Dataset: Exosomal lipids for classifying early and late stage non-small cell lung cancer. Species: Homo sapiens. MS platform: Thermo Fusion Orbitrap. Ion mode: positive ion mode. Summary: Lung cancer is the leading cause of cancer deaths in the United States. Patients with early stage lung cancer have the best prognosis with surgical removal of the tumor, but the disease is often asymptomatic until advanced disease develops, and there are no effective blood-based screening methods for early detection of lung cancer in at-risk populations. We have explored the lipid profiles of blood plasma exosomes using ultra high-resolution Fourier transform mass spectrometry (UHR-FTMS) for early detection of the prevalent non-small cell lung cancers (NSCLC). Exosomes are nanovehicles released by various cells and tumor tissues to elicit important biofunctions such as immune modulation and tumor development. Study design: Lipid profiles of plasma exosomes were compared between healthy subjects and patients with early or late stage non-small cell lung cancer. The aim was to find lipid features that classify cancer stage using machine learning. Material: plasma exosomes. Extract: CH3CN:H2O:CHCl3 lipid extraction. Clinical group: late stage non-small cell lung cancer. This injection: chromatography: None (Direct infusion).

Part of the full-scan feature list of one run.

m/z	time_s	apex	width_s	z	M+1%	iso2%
703.867	505	5.0e4	183	-	-	-
379.916	505	3.7e4	54	-	-	-
494.829	505	3.6e4	22	-	-	-
616.816	505	3.6e4	54	-	-	-
675.596	505	3.5e4	32	-	-	-
831.805	505	2.7e4	43	-	-	-
368.883	510	4.9e4	75	-	-	-
896.797	510	4.6e4	86	-	-	-
709.825	510	4.5e4	124	-	-	-
573.850	510	4.0e4	43	-	-	-
696.846	515	3.3e4	65	-	-	-
874.786	521	1.1e6	97	-	-	-
300.202	521	4.0e5	43	-	-	-
900.801	521	3.5e5	54	-	-	-
879.820	521	1.1e5	27	-	-	-
359.204	521	5.8e4	124	-	-	-
584.462	521	5.1e4	75	-	-	-
430.265	521	4.4e4	54	-	-	-
181.122	521	4.3e4	32	-	-	-
360.238	521	4.2e4	27	-	-	-
310.310	521	4.0e4	38	-	-	-
676.864	526	4.6e4	70	-	-	-
897.731	531	1.8e5	86	-	-	-
690.549	531	5.2e4	312	-	-	-
203.143	531	5.1e4	108	-	-	-
372.347	531	5.0e4	38	-	-	-
211.133	531	4.7e4	81	-	-	-
733.557	531	4.7e4	135	-	-	-
692.480	531	4.6e4	43	-	-	-
207.138	531	3.8e4	70	-	-	-
388.342	531	3.7e4	75	-	-	-
703.416	531	3.7e4	48	-	-	-
474.291	537	5.2e4	102	-	-	-
986.926	537	4.6e4	65	-	-	-
870.703	537	4.2e4	108	-	-	-
185.117	537	3.7e4	81	-	-	-
906.842	537	3.6e4	97	-	-	-
863.789	537	3.5e4	54	-	-	-
815.700	542	1.2e5	70	-	-	-
371.316	542	5.3e4	296	-	-	-
